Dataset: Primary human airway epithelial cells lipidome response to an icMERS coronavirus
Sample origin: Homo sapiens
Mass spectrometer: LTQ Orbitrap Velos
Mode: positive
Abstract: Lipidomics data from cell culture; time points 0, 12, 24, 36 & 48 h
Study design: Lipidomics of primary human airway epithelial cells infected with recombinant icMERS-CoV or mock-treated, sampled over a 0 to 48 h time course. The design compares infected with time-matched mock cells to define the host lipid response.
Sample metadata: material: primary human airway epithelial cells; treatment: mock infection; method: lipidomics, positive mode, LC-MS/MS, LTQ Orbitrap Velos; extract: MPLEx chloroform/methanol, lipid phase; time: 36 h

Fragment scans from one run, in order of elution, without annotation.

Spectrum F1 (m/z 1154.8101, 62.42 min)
ions = [(1137.0336, 999), (1118.9093, 266), (992.9552, 846), (970.6489, 305), (830.8202, 214), (829.8517, 537), (829.1746, 534), (668.6290, 769), (667.8130, 452), (622.4373, 370), (594.2779, 435), (588.5923, 250), (568.3358, 467), (567.3759, 332), (552.7642, 333), (552.1528, 726), (550.4600, 291), (516.2820, 365), (498.3233, 302), (406.4678, 323), (402.2722, 233), (336.7117, 229)]

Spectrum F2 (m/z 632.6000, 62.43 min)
ions = [(615.3514, 41), (614.6886, 999), (602.6912, 214), (368.3897, 30), (264.2751, 124)]

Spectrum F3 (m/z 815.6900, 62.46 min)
ions = [(797.7599, 250), (186.0318, 44), (184.9871, 199), (184.0249, 999)]

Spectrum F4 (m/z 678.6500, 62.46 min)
ions = [(660.6190, 25), (622.4106, 585), (621.4083, 40), (566.3474, 999), (565.3437, 191), (510.2864, 61), (509.2834, 28), (440.2072, 30), (439.2083, 22), (184.0732, 157), (117.0695, 23)]

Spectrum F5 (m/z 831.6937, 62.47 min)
ions = [(815.8164, 22), (814.8118, 201), (803.8409, 37), (803.1581, 28), (774.7823, 96), (773.6836, 69), (772.5609, 25), (691.7028, 27), (647.6817, 258), (446.4639, 53), (355.1600, 51), (184.9939, 162), (184.0476, 999)]

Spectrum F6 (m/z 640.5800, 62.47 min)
ions = [(622.6101, 790), (604.6011, 92), (584.4276, 60), (562.4199, 23), (520.9729, 23), (469.2408, 24), (350.7198, 27), (340.2954, 34), (301.2934, 37), (300.2904, 89), (292.3002, 521), (284.2968, 55), (283.2773, 81), (282.2789, 100), (271.9646, 22), (266.2865, 42), (266.2551, 28), (265.2716, 44), (264.2688, 999), (262.2501, 44), (159.8702, 23), (95.0848, 31)]

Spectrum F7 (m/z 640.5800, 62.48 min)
ions = [(623.6345, 618), (622.7449, 999), (621.7842, 90), (605.6158, 446), (604.7211, 78), (603.7980, 23), (584.4521, 46), (582.6703, 24), (356.4153, 33), (342.2769, 22), (341.3031, 283), (340.3028, 386), (339.2521, 210), (292.2980, 137), (283.2905, 58), (265.3334, 31), (264.2316, 235)]

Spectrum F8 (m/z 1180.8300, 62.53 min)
ions = [(1163.7241, 142), (1162.9960, 287), (1121.9657, 136), (1121.0471, 379), (1105.3126, 157), (1101.0883, 180), (1069.3846, 127), (914.8031, 141), (596.5089, 119), (595.6105, 146), (594.3876, 599), (592.4266, 190), (584.3424, 142), (580.5503, 125), (578.2959, 999), (577.4054, 236), (576.3434, 228), (568.6050, 224), (552.3472, 203), (548.3441, 236), (338.9234, 115), (294.0076, 123)]

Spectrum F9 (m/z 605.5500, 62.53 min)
ions = [(605.5456, 999), (266.2566, 74), (265.2532, 127), (264.2692, 16), (248.2458, 23), (247.2422, 36), (165.1639, 19), (149.1326, 37), (137.1323, 25), (136.1202, 17), (135.1170, 70), (123.1170, 51), (122.1048, 19), (121.1013, 62), (111.1170, 54), (110.1047, 20), (109.1013, 115), (107.0856, 20), (98.1046, 17), (97.1014, 104), (96.0891, 30), (95.0857, 155)]

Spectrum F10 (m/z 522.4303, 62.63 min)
ions = [(504.5896, 114), (503.6139, 59), (221.9865, 28), (221.1342, 999), (143.0490, 54), (129.0504, 53), (117.0541, 90)]

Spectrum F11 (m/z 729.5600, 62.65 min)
ions = [(711.5551, 21), (391.2799, 164), (390.2766, 161), (366.3083, 185), (365.3042, 145), (364.2602, 32), (340.2929, 953), (339.2896, 999), (338.2792, 28), (337.2749, 30), (293.3024, 21), (292.3013, 20), (184.0732, 145), (97.1012, 22), (95.0857, 25)]

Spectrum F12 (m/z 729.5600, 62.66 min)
ions = [(711.7094, 270), (710.6809, 71), (612.8589, 27), (393.3445, 22), (392.3417, 52), (391.3438, 724), (390.3400, 999), (366.3379, 35), (365.3445, 133), (364.3335, 149), (340.3632, 146), (339.3390, 203)]

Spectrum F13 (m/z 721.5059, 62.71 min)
ions = [(704.6890, 30), (703.8065, 131), (702.7595, 94), (686.8302, 40), (685.8593, 21), (580.6018, 146), (579.8057, 50), (578.6819, 29), (186.0358, 23), (184.9355, 85), (184.0286, 999)]

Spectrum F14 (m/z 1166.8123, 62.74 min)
ions = [(1149.0321, 841), (1130.9698, 206), (1062.8051, 172), (1004.9215, 642), (971.8057, 221), (680.8442, 481), (606.3461, 292), (582.2469, 999), (580.3901, 857), (579.4857, 281), (578.3794, 243), (577.3312, 293), (567.6280, 148), (564.2493, 892), (562.4268, 379), (556.3543, 189), (554.6770, 214), (550.2371, 159), (526.2467, 187), (480.1792, 160), (465.4478, 329), (404.8189, 285)]

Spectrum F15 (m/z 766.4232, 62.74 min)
ions = [(749.6404, 202), (748.7930, 325), (747.9448, 61), (723.6240, 999), (710.7061, 51), (709.8021, 36), (707.6412, 558), (668.6753, 102), (643.0790, 83), (625.6713, 512), (616.7086, 74), (604.7375, 216), (603.7740, 48), (588.7819, 64), (586.6853, 474), (557.7629, 39), (482.5216, 49), (467.5180, 65), (404.3730, 50), (390.3652, 265), (376.3168, 34), (184.1864, 58)]

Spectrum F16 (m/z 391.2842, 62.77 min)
ions = [(373.3797, 89), (317.3914, 27), (294.3032, 65), (293.3399, 189), (279.1707, 999), (261.0664, 186), (167.0424, 172), (149.0476, 852), (113.1099, 289)]

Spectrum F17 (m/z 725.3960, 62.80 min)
ions = [(708.3180, 636), (706.9347, 33), (351.3474, 999), (339.9707, 206), (333.3189, 253)]

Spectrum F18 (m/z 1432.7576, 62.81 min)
ions = [(1421.6943, 464), (1415.3511, 589), (1373.3352, 773), (1355.2743, 885), (1345.1860, 999), (1333.3387, 678), (1316.0823, 702), (1281.2958, 257), (1241.3505, 460), (1240.2299, 347), (1205.0991, 637), (1181.0106, 279), (1161.4520, 244), (1149.1411, 298), (858.6191, 907), (807.0356, 816), (794.7545, 406), (746.8651, 646), (620.4241, 274), (442.8415, 294), (420.0870, 367), (404.7228, 392)]

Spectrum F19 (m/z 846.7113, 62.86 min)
ions = [(828.8231, 70), (803.7169, 37), (788.6869, 27), (787.6444, 144), (684.6871, 370), (661.7200, 999), (660.9131, 85), (659.7428, 26), (185.0096, 41), (184.0224, 240)]

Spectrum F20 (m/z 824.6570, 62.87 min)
ions = [(806.7749, 20), (781.7429, 41), (765.7102, 142), (683.6643, 999), (662.7874, 20), (644.7992, 39), (641.7271, 23), (184.0166, 487)]

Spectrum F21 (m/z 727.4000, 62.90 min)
ions = [(710.9901, 44), (710.3373, 999), (708.7986, 77), (708.0806, 64), (690.7264, 25), (364.7233, 22), (353.3972, 592), (352.4309, 297), (351.3913, 917), (342.1494, 187), (341.0693, 46), (340.0082, 119), (334.3237, 58), (333.3410, 225)]

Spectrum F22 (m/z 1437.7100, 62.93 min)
ions = [(1377.7069, 545), (1308.3453, 959), (1217.0820, 316), (1192.1444, 405), (1108.2361, 415), (1072.2847, 885), (1061.9344, 676), (1036.2644, 338), (971.0818, 859), (968.7180, 999), (849.6140, 404), (841.7983, 834), (826.7986, 629), (824.5045, 543), (734.5764, 298), (716.5707, 553), (686.0046, 364), (627.8962, 492), (403.1618, 461), (400.2511, 628), (321.8538, 379), (273.3022, 481)]

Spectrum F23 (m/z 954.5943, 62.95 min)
ions = [(621.7346, 25), (616.1683, 30), (572.5019, 28), (531.6445, 27), (478.2397, 36), (378.1826, 199), (364.1674, 56), (359.3985, 29), (356.1026, 55), (350.1516, 999), (276.9740, 26), (252.1738, 49), (224.1896, 29), (184.0733, 243), (179.0323, 30), (177.1740, 28), (172.1359, 30), (101.0636, 26)]

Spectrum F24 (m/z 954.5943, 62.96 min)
ions = [(938.0227, 60), (937.1016, 253), (936.0059, 97), (894.6229, 161), (859.5885, 217), (823.9271, 59), (760.7181, 52), (741.4875, 75), (688.5032, 61), (630.6907, 63), (612.7678, 52), (605.6711, 68), (584.7842, 165), (393.2786, 72), (392.3048, 103), (378.2421, 265), (364.1845, 66), (356.1102, 153), (350.1421, 999), (339.2030, 53), (325.1747, 57), (252.1372, 77)]

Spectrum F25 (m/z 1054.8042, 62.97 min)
ions = [(1037.8645, 206), (1036.9230, 403), (1019.1150, 155), (998.8234, 88), (913.8743, 214), (889.6147, 114), (587.6703, 102), (518.4542, 94), (496.3684, 181), (494.3336, 267), (493.2679, 116), (468.3268, 999), (466.3015, 114), (452.2340, 208), (451.3698, 103), (450.3619, 176), (449.2775, 169), (426.2976, 116), (414.2107, 145), (399.2154, 90), (370.2583, 215), (230.2201, 95)]

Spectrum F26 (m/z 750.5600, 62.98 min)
ions = [(707.4976, 32), (626.5834, 59), (372.0499, 125), (371.0470, 381), (186.0777, 112), (185.0771, 259), (184.0734, 999), (164.0087, 43), (124.9999, 23), (120.9660, 32), (95.0856, 25)]

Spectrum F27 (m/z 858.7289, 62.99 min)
ions = [(841.8579, 156), (801.7870, 114), (800.7181, 38), (781.6581, 20), (697.8455, 131), (696.9121, 64), (695.9044, 33), (674.7406, 579), (673.7247, 49), (637.5386, 38), (325.2899, 34), (185.0006, 27), (184.0891, 999)]

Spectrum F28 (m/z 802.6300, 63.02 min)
ions = [(759.6742, 20), (661.6881, 999), (660.7072, 122), (659.7228, 82), (184.0437, 362)]

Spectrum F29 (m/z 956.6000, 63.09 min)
ions = [(632.6344, 79), (616.6392, 69), (614.6231, 35), (602.6224, 22), (370.1212, 25), (368.3881, 30), (356.1051, 79), (351.1531, 43), (350.1515, 67), (292.3007, 33), (282.2793, 128), (264.2688, 999), (252.2692, 103), (184.0735, 47)]

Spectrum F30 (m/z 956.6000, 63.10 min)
ions = [(938.9529, 127), (937.9435, 40), (896.9718, 21), (861.7200, 27), (825.8447, 33), (794.8011, 258), (632.6930, 860), (616.6714, 142), (615.5782, 34), (614.6489, 999), (602.6693, 88), (585.9891, 24), (561.6028, 28), (396.3157, 48), (370.1944, 35), (368.4185, 26), (356.1438, 90), (351.1509, 71), (350.1547, 72), (292.1928, 36), (265.0522, 20), (264.2016, 476)]

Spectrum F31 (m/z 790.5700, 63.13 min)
ions = [(772.8401, 27), (605.6375, 999), (185.9223, 26), (185.0066, 111), (184.0153, 449)]

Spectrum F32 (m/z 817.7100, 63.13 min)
ions = [(799.7610, 206), (676.8448, 21), (632.6478, 269), (631.7216, 31), (186.0335, 63), (185.0328, 173), (184.0156, 999)]

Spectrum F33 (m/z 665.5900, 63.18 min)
ions = [(647.7219, 68), (647.6152, 312), (646.7214, 131), (609.3986, 233), (553.3347, 702), (552.3331, 285), (497.2726, 999), (496.2688, 687), (495.2657, 112), (441.2048, 110), (440.2086, 139), (353.3979, 98), (352.3939, 379), (312.2987, 129), (311.2942, 145), (310.2823, 115), (309.2799, 129), (283.2816, 92), (282.2806, 88), (264.2673, 75), (184.0732, 77), (95.0857, 63)]

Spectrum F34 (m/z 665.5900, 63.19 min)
ions = [(648.6296, 314), (647.6896, 458), (646.7538, 99), (630.6624, 315), (629.6847, 26), (609.4631, 999), (608.5338, 245), (607.4092, 22), (553.4451, 110), (552.3842, 48), (383.4186, 29), (366.3463, 38), (365.4364, 33), (340.3335, 44), (339.2669, 37), (311.3642, 24), (309.3474, 24)]

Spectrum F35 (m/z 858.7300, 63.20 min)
ions = [(841.4967, 33), (840.7848, 264), (828.0254, 24), (823.0507, 29), (800.6660, 172), (799.8632, 45), (697.7064, 43), (696.8195, 747), (695.8199, 190), (694.9448, 110), (674.5345, 21), (673.6963, 999), (563.6662, 27), (185.1116, 42), (184.0275, 236)]

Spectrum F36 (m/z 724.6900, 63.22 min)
ions = [(708.4026, 584), (707.0133, 185), (681.7522, 27), (666.7557, 63), (613.5863, 20), (583.6628, 29), (351.3550, 999), (340.1423, 250), (263.2452, 21)]

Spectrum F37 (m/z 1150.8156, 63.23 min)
ions = [(1133.0742, 448), (988.9912, 106), (786.4133, 79), (664.8480, 196), (663.9082, 195), (662.8340, 173), (647.9048, 156), (646.7463, 283), (645.9185, 312), (644.8318, 89), (590.2926, 265), (566.4547, 199), (564.4346, 415), (550.4252, 77), (548.4735, 708), (547.5591, 199), (540.3136, 124), (538.3211, 148), (535.7537, 74), (522.4304, 999), (520.2286, 140), (501.5468, 98)]

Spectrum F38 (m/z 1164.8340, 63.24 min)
ions = [(1147.8160, 189), (1147.0831, 609), (1049.3274, 147), (1022.9249, 139), (1002.8734, 473), (840.8639, 152), (743.6238, 158), (678.8419, 999), (604.5238, 138), (588.1600, 224), (578.4318, 514), (576.7261, 275), (575.4423, 176), (564.2920, 144), (562.4431, 470), (560.2676, 451), (558.4885, 149), (554.3824, 192), (552.4730, 201), (534.5006, 203), (522.5187, 139), (480.2977, 148)]

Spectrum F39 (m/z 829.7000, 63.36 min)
ions = [(811.8173, 413), (770.8296, 39), (688.7195, 177), (687.7155, 21), (667.7112, 83), (644.7091, 65), (185.9922, 55), (184.9781, 195), (183.9841, 999)]

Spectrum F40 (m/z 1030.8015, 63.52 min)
ions = [(1013.8579, 176), (1012.9084, 470), (999.5049, 68), (971.0475, 179), (889.8381, 112), (857.8507, 79), (749.6671, 162), (723.6139, 999), (687.7510, 392), (625.6600, 225), (532.6879, 64), (514.4512, 63), (470.4113, 73), (468.3107, 201), (454.2687, 589), (452.3401, 64), (428.3427, 548), (420.2651, 106), (416.5114, 98), (392.2627, 63), (390.1515, 79), (308.3435, 84)]

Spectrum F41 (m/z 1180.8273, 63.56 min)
ions = [(1163.9656, 342), (1163.1996, 999), (1093.3018, 251), (1079.4945, 417), (1068.9918, 247), (1018.9414, 488), (856.7678, 310), (745.5294, 237), (694.7703, 293), (578.2570, 738), (577.2323, 689), (576.4853, 757), (575.3137, 239), (570.9323, 245), (568.4571, 420), (567.5632, 288), (566.3538, 288), (564.2268, 279), (552.3138, 398), (540.3530, 278), (539.2050, 242), (326.2778, 292)]

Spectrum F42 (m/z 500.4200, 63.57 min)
ions = [(482.5440, 999)]

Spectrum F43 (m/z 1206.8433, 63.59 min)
ions = [(1189.6514, 174), (1188.9125, 999), (1150.9689, 146), (1147.0560, 408), (1108.0017, 163), (1084.2598, 151), (1044.9048, 356), (1044.1003, 311), (1001.1522, 219), (940.7249, 295), (882.5726, 147), (805.5109, 157), (632.6349, 156), (620.4730, 203), (604.4111, 436), (603.3933, 209), (602.3939, 208), (594.1346, 353), (581.6304, 187), (578.2764, 301), (567.5471, 162), (566.3462, 361)]

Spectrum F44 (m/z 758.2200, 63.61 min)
ions = [(503.1080, 134), (475.0041, 47), (429.0894, 273), (415.0370, 436), (400.9865, 22), (395.3525, 120), (367.3213, 106), (359.0291, 482), (355.0704, 378), (344.9768, 65), (341.0181, 188), (299.0621, 789), (295.1036, 54), (285.0098, 45), (281.0515, 381), (239.0952, 179), (225.0432, 180), (223.0641, 23), (221.0846, 238), (184.0736, 999), (167.0556, 104), (149.0451, 330)]

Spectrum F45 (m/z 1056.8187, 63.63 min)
ions = [(1040.1337, 51), (1039.2651, 43), (1038.4048, 65), (997.2676, 43), (745.0834, 41), (605.6425, 78), (496.4002, 64), (495.5839, 56), (482.3332, 127), (480.3956, 60), (470.3330, 98), (469.3745, 98), (468.2780, 272), (455.3094, 63), (454.2014, 999), (452.2941, 47), (448.4370, 43), (446.2147, 51), (444.2392, 65), (428.2816, 49), (426.1441, 52), (356.1625, 100)]

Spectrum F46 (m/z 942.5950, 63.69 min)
ions = [(925.8286, 65), (924.9150, 198), (923.9395, 79), (882.7181, 94), (881.6176, 72), (769.5804, 711), (691.5923, 307), (613.4426, 109), (561.4643, 316), (483.4552, 136), (457.4020, 267), (429.3595, 130), (379.3628, 159), (378.2633, 83), (357.1908, 58), (356.1238, 999), (353.3125, 207), (339.2936, 79), (330.2392, 59), (325.2542, 135), (258.1843, 110), (249.2299, 61)]

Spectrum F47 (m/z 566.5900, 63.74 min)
ions = [(549.6134, 44), (548.6926, 203), (547.6945, 22), (310.3764, 26), (309.3684, 30), (300.3545, 158), (295.3444, 33), (281.3321, 36), (268.1053, 34), (267.2968, 999)]

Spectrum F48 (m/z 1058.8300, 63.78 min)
ions = [(1040.9380, 748), (1000.9503, 112), (999.1711, 142), (998.0543, 144), (917.6600, 113), (806.6917, 194), (720.6011, 131), (577.7236, 533), (498.3049, 200), (496.3452, 210), (483.3268, 231), (482.2769, 970), (472.2785, 475), (470.3025, 139), (458.2324, 140), (455.2721, 373), (454.3109, 614), (448.2455, 123), (446.1311, 999), (443.4547, 111), (442.2172, 125), (406.2845, 132)]

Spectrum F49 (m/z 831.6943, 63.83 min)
ions = [(814.7957, 509), (647.7404, 65), (185.0264, 138), (184.0318, 999)]

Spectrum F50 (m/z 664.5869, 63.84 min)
ions = [(647.6543, 335), (646.7305, 172), (629.6010, 155), (608.4769, 999), (607.5585, 127), (552.4333, 116), (551.3939, 34), (363.3222, 58), (341.9313, 22), (341.3211, 636), (289.2300, 107), (271.2068, 21)]

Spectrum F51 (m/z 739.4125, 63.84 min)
ions = [(722.2917, 352), (720.7794, 29), (608.6815, 35), (371.3696, 24), (370.4188, 999), (365.3770, 463), (340.0119, 84)]

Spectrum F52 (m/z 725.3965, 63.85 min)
ions = [(709.4789, 510), (708.6835, 683), (707.8223, 276), (683.7054, 52), (682.6501, 107), (670.6539, 64), (669.6887, 169), (667.6841, 91), (666.6351, 229), (608.8132, 53), (594.7889, 114), (390.2982, 602), (388.3281, 58), (364.2791, 999), (363.3073, 294), (352.3725, 763), (351.3799, 488), (341.0785, 84), (339.9424, 232), (337.3742, 150), (334.3750, 187), (333.4153, 82)]

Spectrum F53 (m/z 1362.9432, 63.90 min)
ions = [(1345.2026, 999), (1344.3038, 570), (1318.3115, 328), (1305.1442, 356), (1283.5762, 250), (1237.1260, 282), (1160.0685, 362), (1153.2987, 719), (1125.4790, 443), (1072.7876, 570), (1026.0365, 296), (1013.8184, 303), (969.1096, 273), (953.7971, 278), (835.9933, 333), (802.6047, 306), (796.7404, 286), (788.6844, 346), (724.3215, 417), (670.5279, 506), (632.2756, 599), (356.2423, 481)]

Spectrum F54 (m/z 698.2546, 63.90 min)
ions = [(369.1225, 128), (359.0294, 36), (355.0710, 115), (313.1143, 67), (311.2949, 28), (299.0623, 594), (295.1037, 317), (285.0103, 36), (281.0517, 301), (239.0954, 755), (227.0226, 56), (225.0434, 999), (221.0848, 930), (209.0120, 32), (207.0323, 43), (167.0558, 281), (149.0452, 682), (147.0659, 21)]

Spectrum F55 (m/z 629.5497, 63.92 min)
ions = [(611.6177, 131), (573.6155, 32), (555.5427, 52), (537.6438, 104), (519.5194, 21), (345.2841, 61), (341.3143, 999), (339.3218, 85), (289.2710, 25), (273.3391, 32), (271.2300, 111), (265.3181, 39), (264.2596, 62), (262.3077, 28)]

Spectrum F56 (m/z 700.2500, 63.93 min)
ions = [(371.1203, 140), (369.1226, 106), (301.0588, 305), (300.0624, 171), (299.0621, 424), (297.1010, 214), (296.1045, 137), (295.1034, 331), (283.0481, 129), (281.0511, 211), (241.0919, 235), (240.0956, 192), (239.0951, 688), (227.0394, 285), (226.0431, 235), (225.0432, 999), (223.0810, 312), (222.0848, 231), (221.0846, 911), (167.0555, 259), (151.0417, 136), (149.0450, 722)]

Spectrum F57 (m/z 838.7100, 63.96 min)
ions = [(779.6417, 66), (779.5253, 66), (655.5540, 116), (633.5825, 47), (631.5678, 28), (469.5208, 28), (207.9984, 90), (184.0736, 999), (146.9819, 141)]

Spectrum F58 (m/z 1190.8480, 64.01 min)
ions = [(1173.1108, 707), (1030.0314, 210), (1028.9122, 350), (1011.1519, 151), (858.1444, 159), (846.9664, 137), (704.4081, 471), (703.1296, 125), (686.8868, 348), (685.9008, 390), (614.5822, 159), (604.4658, 204), (590.3431, 126), (588.5638, 999), (587.5581, 232), (586.4078, 266), (585.5383, 168), (578.3451, 201), (576.5811, 136), (560.2991, 346), (533.5488, 174), (436.3781, 328)]

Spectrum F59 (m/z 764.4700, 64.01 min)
ions = [(747.6432, 330), (746.9459, 347), (745.7405, 88), (721.5369, 45), (666.6948, 67), (644.8287, 35), (640.6823, 285), (579.6736, 64), (508.3318, 31), (507.2463, 60), (506.2000, 34), (433.1855, 38), (408.4505, 999), (390.4110, 540), (389.3915, 126), (323.0871, 84), (322.0306, 265), (294.3514, 44), (283.0476, 30), (186.0071, 29), (185.0441, 82), (184.0431, 332)]

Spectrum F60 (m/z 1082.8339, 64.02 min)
ions = [(1065.9021, 162), (1065.0200, 386), (951.6207, 368), (849.6261, 110), (800.2893, 97), (605.6582, 121), (522.4777, 486), (506.5242, 90), (498.3784, 82), (496.2434, 999), (482.3990, 261), (480.3514, 526), (479.3937, 214), (478.2415, 120), (470.2987, 75), (469.4418, 84), (468.2388, 201), (463.2794, 107), (455.3336, 72), (454.3243, 333), (452.3130, 111), (356.2870, 116)]

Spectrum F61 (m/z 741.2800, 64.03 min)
ions = [(728.7941, 37), (691.3272, 36), (381.6937, 37), (372.4101, 53), (371.4082, 416), (370.4050, 377), (322.3480, 44), (295.3190, 171), (294.3157, 999), (286.0034, 36), (280.0657, 41), (267.2897, 135), (266.2841, 755), (224.0053, 42), (215.2624, 36), (206.9192, 36), (195.0042, 39), (184.0730, 53), (153.8962, 39), (139.9828, 33), (133.9461, 32)]

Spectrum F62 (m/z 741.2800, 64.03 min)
ions = [(724.6863, 112), (723.8558, 389), (722.9647, 144), (711.1793, 60), (705.8485, 53), (699.8807, 72), (698.6677, 93), (696.8804, 54), (685.7083, 84), (684.0116, 79), (681.6056, 127), (678.9248, 77), (615.7555, 52), (609.8770, 172), (599.5643, 82), (467.5429, 90), (378.4310, 52), (370.4547, 999), (364.3729, 56), (348.3863, 76), (295.3704, 237), (294.3571, 490)]

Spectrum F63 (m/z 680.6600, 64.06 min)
ions = [(680.6559, 80), (662.6456, 999), (644.6346, 134), (363.3629, 36), (328.3216, 23), (318.3008, 145), (314.3063, 20), (310.3111, 21), (300.2903, 271), (282.2797, 249), (265.2530, 54), (264.2691, 150)]
